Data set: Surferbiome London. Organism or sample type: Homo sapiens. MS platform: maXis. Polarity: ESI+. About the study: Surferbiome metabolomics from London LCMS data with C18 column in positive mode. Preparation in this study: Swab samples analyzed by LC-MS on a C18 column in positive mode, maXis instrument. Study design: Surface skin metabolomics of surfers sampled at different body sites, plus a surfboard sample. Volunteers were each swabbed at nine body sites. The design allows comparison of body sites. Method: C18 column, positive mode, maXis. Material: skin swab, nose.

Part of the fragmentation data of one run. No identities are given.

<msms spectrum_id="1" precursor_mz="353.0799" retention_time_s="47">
<masses>111.044 141.101 171.033 209.071 211.093 219.054 220.101 222.082 232.110 237.067 260.915 285.086 294.155 296.783 307.146 333.195 351.175 353.081</masses>
<heights>25 28 26 41 39 60 29 35 27 43 25 27 26 25 59 29 25 100</heights>
</msms>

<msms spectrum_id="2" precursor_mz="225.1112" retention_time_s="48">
<masses>108.933 115.077 116.072 139.084 154.076 156.073 164.075 165.053 167.071 173.048 177.064 178.124 182.051 191.059 195.052 209.080 209.151 225.112</masses>
<heights>11 12 13 13 25 14 16 12 12 13 13 22 13 12 14 18 17 100</heights>
</msms>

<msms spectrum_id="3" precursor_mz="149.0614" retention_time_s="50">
<masses>84.073 96.035 98.978 100.977 102.065 105.035 106.035 114.003 114.052 115.069 117.052 126.045 130.051 131.052 133.087 138.062 147.061 149.061</masses>
<heights>5 6 5 4 4 17 5 4 5 5 5 4 3 4 3 5 5 100</heights>
</msms>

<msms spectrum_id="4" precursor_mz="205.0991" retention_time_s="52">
<masses>95.089 118.066 118.091 132.083 144.080 145.086 146.061 147.064 159.092 169.088 171.105 187.096 187.132 188.073 189.075 205.099</masses>
<heights>3 7 3 5 9 4 39 5 7 4 5 4 3 100 13 28</heights>
</msms>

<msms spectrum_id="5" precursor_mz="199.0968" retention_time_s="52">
<masses>91.056 99.048 106.045 109.063 121.069 127.087 135.083 139.074 140.052 153.058 153.089 164.085 169.021 171.072 180.982 181.088 183.090 199.098</masses>
<heights>11 13 11 14 10 11 12 11 12 11 10 12 11 12 10 29 12 100</heights>
</msms>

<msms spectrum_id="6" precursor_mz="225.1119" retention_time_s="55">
<masses>83.050 90.061 127.078 137.105 151.094 153.085 167.106 183.107 190.049 191.148 195.050 206.047 207.137 208.138 209.076 215.131 223.078 225.111</masses>
<heights>12 12 14 11 10 11 12 15 11 10 13 12 12 12 17 10 11 100</heights>
</msms>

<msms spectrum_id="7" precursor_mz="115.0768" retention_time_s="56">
<masses>74.932 81.882 97.066 105.038 115.077</masses>
<heights>13 22 72 19 100</heights>
</msms>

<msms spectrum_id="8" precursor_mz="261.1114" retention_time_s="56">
<masses>79.933 109.065 111.044 129.023 145.100 158.076 181.081 182.088 205.044 206.198 214.149 217.068 222.057 245.010 245.068 245.137 247.049 261.113</masses>
<heights>19 16 15 19 15 22 17 21 16 15 17 16 17 15 17 17 17 100</heights>
</msms>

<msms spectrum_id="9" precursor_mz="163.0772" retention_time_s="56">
<masses>105.034 109.105 121.042 123.085 125.984 127.037 127.074 135.053 140.037 145.091 148.041 149.980 161.046 163.076</masses>
<heights>100 20 31 25 17 27 16 33 8 56 25 33 28 81</heights>
</msms>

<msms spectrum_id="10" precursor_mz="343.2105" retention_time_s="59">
<masses>105.036 119.884 132.100 157.086 163.077 164.079 181.087 183.101 184.104 185.102</masses>
<heights>14 3 5 9 38 6 6 100 16 4</heights>
</msms>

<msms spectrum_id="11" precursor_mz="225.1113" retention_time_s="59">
<masses>113.058 127.073 141.058 143.105 148.081 155.027 157.038 169.057 179.115 180.109 187.117 194.093 199.074 209.078 209.157 210.116 212.060 225.112</masses>
<heights>10 10 12 12 11 14 11 20 10 12 11 10 15 10 13 10 11 100</heights>
</msms>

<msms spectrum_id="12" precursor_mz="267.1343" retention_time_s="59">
<masses>120.082 141.091 145.103 149.063 157.085 162.083 165.042 166.086 167.088 167.112 172.098 173.106 188.982 193.086 197.051 198.057 249.126 267.130</masses>
<heights>18 17 18 19 17 19 18 24 17 28 19 21 17 27 17 17 37 100</heights>
</msms>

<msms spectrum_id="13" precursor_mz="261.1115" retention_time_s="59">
<masses>86.097 90.054 101.073 123.076 131.909 132.106 143.108 151.119 156.071 162.083 180.098 181.053 194.094 214.138 222.120 244.078 250.093 261.112</masses>
<heights>12 12 14 13 14 13 11 13 13 14 15 12 15 12 13 12 11 100</heights>
</msms>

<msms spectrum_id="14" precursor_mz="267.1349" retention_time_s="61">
<masses>91.073 109.067 114.071 115.077 120.080 125.101 132.106 136.085 143.110 162.082 166.087 178.073 179.080 186.096 235.069 251.153 252.168 267.138</masses>
<heights>24 26 22 21 26 28 23 22 44 32 56 21 30 21 28 23 23 100</heights>
</msms>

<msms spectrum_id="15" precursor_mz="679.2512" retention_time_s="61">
<masses>199.141 203.059 204.089 281.062 297.022 316.083 337.107 338.113 340.348 363.014 364.997 365.136 366.141 367.146 433.168 515.129 545.077 588.707</masses>
<heights>5 5 5 6 5 5 39 7 5 5 5 100 20 7 6 5 5 5</heights>
</msms>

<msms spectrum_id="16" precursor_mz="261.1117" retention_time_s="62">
<masses>85.102 102.055 137.094 143.108 143.129 153.114 162.085 171.079 179.906 180.093 182.089 184.108 188.092 205.077 209.077 217.076 225.194 261.113</masses>
<heights>16 16 15 15 17 15 20 16 19 35 28 19 16 15 18 22 15 100</heights>
</msms>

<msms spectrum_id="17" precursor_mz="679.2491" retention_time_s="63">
<masses>149.062 155.039 175.923 261.293 266.100 295.052 337.107 338.107 339.117 345.161 349.277 365.136 366.140 367.143 367.207 368.454 418.251 426.146</masses>
<heights>5 5 6 5 6 6 42 8 5 6 5 100 15 10 5 5 5 5</heights>
</msms>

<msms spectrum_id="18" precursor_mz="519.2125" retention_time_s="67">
<masses>144.044 146.061 149.062 188.074 189.080 197.043 205.099 205.129 206.098 218.033 263.084 272.133 278.104 284.117 337.108 359.170 365.135 405.178</masses>
<heights>6 10 11 100 15 12 68 10 11 7 11 7 6 7 13 8 7 8</heights>
</msms>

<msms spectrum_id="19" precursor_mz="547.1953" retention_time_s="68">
<masses>95.950 164.078 173.132 185.118 188.072 191.040 199.065 205.098 233.079 322.077 327.173 329.134 337.107 338.110 357.126 369.126 371.073 386.146</masses>
<heights>7 7 7 7 30 8 7 38 17 7 7 7 100 31 7 8 7 7</heights>
</msms>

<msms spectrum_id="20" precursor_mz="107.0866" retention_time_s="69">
<masses>89.066 91.054 107.088</masses>
<heights>7 22 100</heights>
</msms>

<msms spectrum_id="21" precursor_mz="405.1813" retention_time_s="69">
<masses>90.054 163.073 170.054 188.072 189.082 200.065 205.102 206.094 227.059 233.079 245.072 253.116 263.078 271.150 274.100 323.141 343.148 405.185</masses>
<heights>26 25 24 99 23 23 27 25 44 52 83 23 100 23 26 36 24 59</heights>
</msms>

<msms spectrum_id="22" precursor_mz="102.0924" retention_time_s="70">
<masses>79.034 81.072 84.093 86.104 88.023 90.010 90.859 91.030 100.025 102.092</masses>
<heights>6 6 12 14 43 12 4 15 11 100</heights>
</msms>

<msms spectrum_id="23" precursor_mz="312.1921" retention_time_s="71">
<masses>110.075 125.069 149.061 151.040 176.105 179.086 183.101 199.097 200.113 218.127 267.196 268.207 275.208 281.106 281.946 293.133 310.012 312.193</masses>
<heights>25 13 100 17 14 14 22 14 14 15 18 14 14 15 15 14 15 66</heights>
</msms>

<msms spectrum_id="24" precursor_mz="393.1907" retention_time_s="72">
<masses>121.034 171.087 188.074 199.067 205.101 213.072 233.079 234.083 235.084 237.082 247.178 251.173 260.121 302.150 341.163 359.174 377.325 378.326</masses>
<heights>7 13 21 10 22 11 100 19 12 8 8 7 8 7 13 10 16 11</heights>
</msms>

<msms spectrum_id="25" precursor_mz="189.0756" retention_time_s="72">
<masses>97.098 137.058 144.081 145.085 146.061 146.091 147.064 148.860 155.072 155.111 161.082 170.062 171.072 171.099 173.080 179.077 180.106 189.075</masses>
<heights>13 24 49 13 100 13 30 13 22 13 13 14 14 12 20 16 13 28</heights>
</msms>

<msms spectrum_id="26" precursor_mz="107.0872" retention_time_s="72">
<masses>92.059 107.087</masses>
<heights>21 100</heights>
</msms>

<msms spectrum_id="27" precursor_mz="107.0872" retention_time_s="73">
<masses>91.053 105.070 107.086</masses>
<heights>17 25 100</heights>
</msms>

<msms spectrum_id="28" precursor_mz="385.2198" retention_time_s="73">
<masses>142.032 149.066 160.996 183.100 185.043 188.077 201.047 205.101 212.981 223.098 225.112 226.115 230.110 245.067 271.114 271.173 282.093 302.125</masses>
<heights>22 22 25 68 22 45 21 24 20 43 100 31 25 21 24 23 29 25</heights>
</msms>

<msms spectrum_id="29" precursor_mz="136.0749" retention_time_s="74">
<masses>76.034 89.061 107.053 116.996 117.101 119.053 121.099 136.074</masses>
<heights>12 11 15 11 11 14 7 100</heights>
</msms>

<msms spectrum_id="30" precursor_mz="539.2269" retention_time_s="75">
<masses>126.098 197.133 225.057 225.110 243.017 243.088 251.100 259.020 278.077 337.106 338.108 339.110 339.161 349.199 353.083 365.133 379.165 425.162</masses>
<heights>9 9 9 41 10 9 10 11 10 100 31 22 12 9 23 16 9 12</heights>
</msms>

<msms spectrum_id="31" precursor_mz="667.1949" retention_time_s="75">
<masses>163.062 189.072 206.096 222.081 250.140 263.128 273.091 285.066 299.092 303.187 337.108 351.118 353.082 383.116 394.037 440.926 473.211 485.086</masses>
<heights>19 18 17 20 21 18 23 18 18 20 22 20 100 18 20 19 21 22</heights>
</msms>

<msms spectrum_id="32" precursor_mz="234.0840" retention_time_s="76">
<masses>80.039 95.089 96.082 106.039 124.011 125.095 137.108 155.058 159.067 181.086 187.060 193.133 199.099 202.086 216.055 218.115 227.074 234.083</masses>
<heights>38 46 38 36 35 38 38 43 35 50 35 44 54 40 38 41 51 100</heights>
</msms>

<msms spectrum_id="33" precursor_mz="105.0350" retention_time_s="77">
<masses>77.039 88.024 90.022 105.036</masses>
<heights>28 28 28 100</heights>
</msms>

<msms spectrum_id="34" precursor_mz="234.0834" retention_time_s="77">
<masses>111.082 115.096 120.080 136.077 141.089 146.031 149.054 179.116 181.086 193.036 199.096 200.098 200.155 202.103 215.021 217.137 217.165 234.081</masses>
<heights>32 51 42 36 35 32 37 40 95 43 56 50 35 39 33 41 44 100</heights>
</msms>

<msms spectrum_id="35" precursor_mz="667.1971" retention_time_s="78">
<masses>155.859 325.177 345.199 349.154 351.219 353.080 353.126 354.081 355.076 356.187 357.138 365.092 381.165 437.107 449.044 507.143 513.128 591.198</masses>
<heights>20 18 20 24 27 100 35 23 22 24 18 20 25 29 21 21 30 23</heights>
</msms>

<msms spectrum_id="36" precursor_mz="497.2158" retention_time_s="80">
<masses>155.032 183.104 205.104 211.088 213.115 267.158 283.119 299.149 302.129 321.146 325.177 337.105 337.171 338.107 338.166 339.111 483.354 485.244</masses>
<heights>4 5 4 4 4 7 6 4 4 4 5 100 5 29 4 11 4 6</heights>
</msms>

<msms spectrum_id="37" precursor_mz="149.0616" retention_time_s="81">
<masses>84.959 87.957 91.954 92.884 99.915 105.034 105.104 105.120 107.086 114.960 115.075 120.047 132.010 137.059 140.942 149.061</masses>
<heights>3 4 5 4 5 35 2 1 4 4 4 4 4 5 3 100</heights>
</msms>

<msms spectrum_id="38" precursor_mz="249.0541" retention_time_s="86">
<masses>104.900 114.093 114.960 125.062 136.072 139.043 143.108 148.966 155.116 159.072 172.142 176.105 187.033 189.074 208.977 230.116 233.150 241.022</masses>
<heights>36 35 27 27 100 34 30 32 36 33 39 31 32 32 29 30 29 31</heights>
</msms>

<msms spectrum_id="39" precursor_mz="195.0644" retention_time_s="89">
<masses>82.008 105.036 107.049 107.084 109.065 117.060 123.078 125.098 126.053 135.086 137.094 149.061 153.092 162.050 169.086 178.116 179.099 195.063</masses>
<heights>28 24 27 20 27 34 20 27 24 22 25 34 32 32 32 30 28 100</heights>
</msms>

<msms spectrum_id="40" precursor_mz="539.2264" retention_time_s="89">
<masses>175.789 180.095 217.030 223.125 225.111 226.112 238.130 251.204 285.177 337.106 338.109 339.110 353.087 353.122 365.143 377.121 379.150 383.096</masses>
<heights>4 4 4 4 16 4 5 4 5 100 28 6 5 6 8 4 4 8</heights>
</msms>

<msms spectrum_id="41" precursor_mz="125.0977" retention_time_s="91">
<masses>78.995 84.959 89.060 97.086 107.049 107.089 125.098</masses>
<heights>29 21 11 36 9 56 100</heights>
</msms>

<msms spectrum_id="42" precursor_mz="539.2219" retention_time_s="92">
<masses>205.107 210.116 223.096 225.110 230.040 238.981 274.029 331.354 337.107 338.109 338.144 341.284 362.125 365.135 371.651 449.651 506.249 537.087</masses>
<heights>5 4 14 30 4 4 4 4 100 23 5 5 4 16 4 5 4 5</heights>
</msms>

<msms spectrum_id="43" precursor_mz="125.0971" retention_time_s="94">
<masses>74.915 84.959 97.069 98.033 106.035 107.092 107.883 125.097</masses>
<heights>8 10 35 18 12 20 10 100</heights>
</msms>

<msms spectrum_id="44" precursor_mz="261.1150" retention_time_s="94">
<masses>97.065 121.062 122.108 127.118 141.091 143.109 153.093 160.996 165.123 167.112 186.120 199.104 203.076 227.169 230.040 242.091 243.132 245.114</masses>
<heights>71 58 63 60 60 100 59 68 70 73 63 66 70 61 71 59 66 62</heights>
</msms>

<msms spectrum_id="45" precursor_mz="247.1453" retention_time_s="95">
<masses>88.114 114.094 143.104 146.059 153.087 167.109 170.063 171.103 174.040 188.072 189.075 193.122 211.100 212.135 213.122 229.051 229.161 247.145</masses>
<heights>23 26 23 24 21 26 27 23 26 100 37 24 22 23 34 28 25 43</heights>
</msms>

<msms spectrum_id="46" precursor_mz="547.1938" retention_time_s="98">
<masses>95.046 116.019 149.066 184.065 220.995 232.164 233.080 278.144 283.154 284.063 284.110 337.105 338.109 339.110 340.065 365.133 367.142 544.784</masses>
<heights>4 5 5 4 5 5 10 5 6 5 4 100 21 5 4 5 5 4</heights>
</msms>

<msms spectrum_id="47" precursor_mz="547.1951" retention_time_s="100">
<masses>151.806 178.065 189.206 233.079 247.065 259.081 259.135 261.110 285.180 290.098 290.142 337.106 338.111 338.158 365.139 462.172 472.762 482.253</masses>
<heights>6 6 6 20 6 5 6 7 6 7 8 100 22 6 14 6 6 5</heights>
</msms>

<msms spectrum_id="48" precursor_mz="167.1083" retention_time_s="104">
<masses>105.032 107.087 109.066 110.067 116.015 120.080 121.101 123.080 124.010 124.084 141.093 148.978 149.022 149.060 149.099 151.077 157.048 167.106</masses>
<heights>41 26 30 20 18 30 31 27 17 18 30 18 31 21 25 20 18 100</heights>
</msms>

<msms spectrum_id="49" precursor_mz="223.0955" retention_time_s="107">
<masses>107.092 119.088 149.102 168.112 174.975 176.105 178.052 178.936 182.791 197.025 204.088 205.094 205.115 206.113 207.139 208.095 219.073 223.096</masses>
<heights>4 3 4 3 4 4 3 3 3 3 3 5 5 3 6 3 3 100</heights>
</msms>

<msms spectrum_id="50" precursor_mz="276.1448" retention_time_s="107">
<masses>109.104 111.078 114.056 116.036 117.073 149.062 162.043 168.081 181.113 218.111 230.141 231.142 233.135 257.098 257.246 259.074 259.147 276.147</masses>
<heights>29 29 32 100 58 47 68 31 29 32 44 29 42 31 33 30 33 88</heights>
</msms>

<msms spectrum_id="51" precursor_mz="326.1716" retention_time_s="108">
<masses>99.102 110.070 120.073 123.085 127.116 128.072 141.096 153.092 156.076 163.079 173.095 181.049 217.059 228.108 248.075 248.106 267.090 326.171</masses>
<heights>28 24 25 26 31 25 27 34 38 26 37 39 24 29 32 26 26 100</heights>
</msms>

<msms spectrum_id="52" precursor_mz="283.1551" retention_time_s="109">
<masses>89.060 99.045 103.063 114.058 116.074 125.060 132.053 133.089 139.110 177.110 179.123 205.131 207.110 211.085 224.094 248.063 253.056 283.153</masses>
<heights>16 15 16 18 19 16 19 30 16 15 19 21 16 19 24 16 15 100</heights>
</msms>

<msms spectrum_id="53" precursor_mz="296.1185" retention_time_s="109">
<masses>77.045 103.059 105.038 108.995 120.079 125.984 136.009 149.101 151.146 159.065 182.014 183.100 186.090 197.098 209.091 250.108 267.122 296.116</masses>
<heights>15 17 18 29 20 17 15 16 16 15 100 20 15 23 17 20 18 48</heights>
</msms>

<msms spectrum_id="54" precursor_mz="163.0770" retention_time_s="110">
<masses>105.035 113.965 117.959 120.080 121.062 125.989 132.087 133.044 135.081 137.104 139.052 140.059 143.996 145.088 146.021 149.046 153.038 163.078</masses>
<heights>81 31 7 4 14 15 18 10 17 15 14 15 5 28 14 17 9 100</heights>
</msms>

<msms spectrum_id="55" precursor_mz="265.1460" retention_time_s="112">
<masses>87.049 111.042 111.078 116.114 120.080 158.069 159.120 165.123 167.070 171.126 175.115 218.129 223.090 228.136 246.157 249.066 255.837 265.145</masses>
<heights>27 38 29 28 48 31 44 26 27 26 37 32 44 27 39 33 33 100</heights>
</msms>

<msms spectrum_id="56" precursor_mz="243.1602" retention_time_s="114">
<masses>99.041 107.087 109.066 109.109 115.079 123.087 126.067 132.032 133.030 142.049 143.111 161.152 165.091 183.100 203.127 207.104 207.137 208.145</masses>
<heights>42 42 48 42 42 40 48 38 54 46 45 49 66 68 43 61 100 48</heights>
</msms>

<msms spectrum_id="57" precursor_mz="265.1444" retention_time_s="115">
<masses>147.085 157.113 159.117 173.086 181.065 183.113 187.110 188.146 199.076 200.138 207.015 209.118 223.101 234.984 241.093 249.131 255.071 265.146</masses>
<heights>29 37 28 29 31 31 32 29 31 29 35 58 29 29 29 32 29 100</heights>
</msms>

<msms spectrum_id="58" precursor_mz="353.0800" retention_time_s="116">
<masses>136.058 140.075 162.095 166.095 181.065 197.095 198.068 199.082 207.096 223.099 249.072 271.163 284.116 295.124 347.092 351.154 351.210 353.082</masses>
<heights>35 51 35 38 43 37 46 35 35 35 37 44 42 53 36 42 53 100</heights>
</msms>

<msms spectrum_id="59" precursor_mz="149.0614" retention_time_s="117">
<masses>105.035 106.041 114.047 117.097 131.084 132.055 132.856 135.102 141.888 149.061</masses>
<heights>37 3 4 8 4 4 4 3 4 100</heights>
</msms>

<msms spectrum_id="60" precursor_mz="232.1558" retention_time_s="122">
<masses>79.055 93.070 117.058 118.051 130.080 149.061 177.101 177.811 183.068 186.152 191.067 197.140 202.043 215.025 215.094 215.132 220.076 232.155</masses>
<heights>10 10 10 100 10 11 12 11 11 15 11 10 11 13 10 10 10 88</heights>
</msms>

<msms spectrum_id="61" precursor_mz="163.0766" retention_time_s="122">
<masses>85.032 91.056 98.003 105.034 109.105 115.010 116.081 127.033 127.077 129.068 129.090 143.074 145.090 145.109 146.090 147.094 158.992 163.077</masses>
<heights>9 12 13 24 11 12 13 13 10 10 10 14 14 10 12 9 13 100</heights>
</msms>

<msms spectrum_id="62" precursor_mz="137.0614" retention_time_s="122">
<masses>91.113 93.066 95.054 109.067 122.039 129.104 137.062</masses>
<heights>14 9 12 7 11 6 100</heights>
</msms>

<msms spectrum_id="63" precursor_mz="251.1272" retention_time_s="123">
<masses>99.046 107.071 125.097 148.981 151.115 154.045 157.065 165.057 179.115 181.078 203.068 215.124 219.065 221.081 233.028 234.148 235.094 251.127</masses>
<heights>6 7 7 7 6 7 7 6 8 8 7 7 10 6 9 11 7 100</heights>
</msms>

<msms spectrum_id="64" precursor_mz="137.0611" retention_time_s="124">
<masses>79.057 91.058 100.991 106.037 111.082 122.037 123.043 137.061</masses>
<heights>10 7 7 12 10 23 9 100</heights>
</msms>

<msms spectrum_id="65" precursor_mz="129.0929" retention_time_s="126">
<masses>80.050 83.057 83.085 84.088 93.068 96.033 100.128 110.008 111.050 111.083 112.090 129.092</masses>
<heights>42 39 98 35 35 31 41 38 34 92 35 100</heights>
</msms>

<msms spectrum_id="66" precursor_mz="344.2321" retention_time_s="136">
<masses>89.061 105.038 133.088 153.057 163.078 164.080 177.115 185.082 211.076 219.145 253.086 267.107 311.130 327.090 327.205 328.206 342.186 344.232</masses>
<heights>12 19 38 14 80 11 13 33 18 6 7 7 7 8 100 28 7 22</heights>
</msms>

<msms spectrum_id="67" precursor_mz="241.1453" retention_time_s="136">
<masses>95.054 97.067 99.046 127.079 143.108 149.098 155.107 163.113 164.082 197.086 197.133 205.092 205.126 207.105 223.135 224.135 225.149 241.145</masses>
<heights>21 17 18 14 16 22 17 16 15 15 15 17 12 13 19 16 23 100</heights>
</msms>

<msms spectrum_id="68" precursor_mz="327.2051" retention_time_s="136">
<masses>89.063 95.051 107.051 125.064 133.087 141.094 145.062 149.097 153.098 177.114 184.125 185.103 222.083 234.100 238.104 265.169 325.166 327.205</masses>
<heights>59 25 45 39 61 40 28 40 40 58 35 29 40 27 27 25 47 100</heights>
</msms>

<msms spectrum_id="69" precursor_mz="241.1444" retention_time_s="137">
<masses>99.045 113.062 121.066 137.097 149.101 163.079 163.118 169.086 183.101 197.128 205.125 207.144 211.138 223.134 224.128 225.117 225.152 241.145</masses>
<heights>17 13 9 11 9 9 11 12 9 13 12 18 9 14 8 17 10 100</heights>
</msms>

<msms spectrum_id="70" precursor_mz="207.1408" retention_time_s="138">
<masses>93.073 97.065 100.966 109.080 113.063 120.079 123.122 125.063 132.095 142.059 147.118 149.099 165.130 166.086 171.099 171.122 189.130 207.140</masses>
<heights>19 17 17 18 16 16 40 25 18 17 26 34 29 16 18 21 24 100</heights>
</msms>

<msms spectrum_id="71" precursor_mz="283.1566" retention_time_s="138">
<masses>109.066 123.080 137.100 140.067 149.098 161.098 205.122 209.121 219.139 248.140 249.151 262.079 264.139 265.147 265.255 266.145 267.163 283.154</masses>
<heights>20 19 13 12 25 16 13 12 18 17 29 12 18 15 13 14 26 100</heights>
</msms>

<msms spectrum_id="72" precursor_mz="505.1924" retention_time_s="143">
<masses>85.030 97.030 103.041 127.041 145.051 149.059 163.062 181.088 191.067 199.096 209.083 223.096 265.107 289.107 307.115 308.118 327.089 367.137</masses>
<heights>14 15 27 36 100 16 48 38 16 44 44 25 23 31 47 15 17 15</heights>
</msms>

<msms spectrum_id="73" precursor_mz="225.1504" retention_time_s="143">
<masses>95.051 99.046 111.082 123.086 137.103 139.075 143.109 150.101 151.075 167.069 181.051 181.091 191.067 207.104 207.136 209.116 209.156 225.151</masses>
<heights>90 50 40 30 39 54 45 44 62 41 61 46 35 34 100 34 39 77</heights>
</msms>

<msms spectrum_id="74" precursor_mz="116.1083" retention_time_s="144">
<masses>86.062 86.975 116.109</masses>
<heights>3 7 100</heights>
</msms>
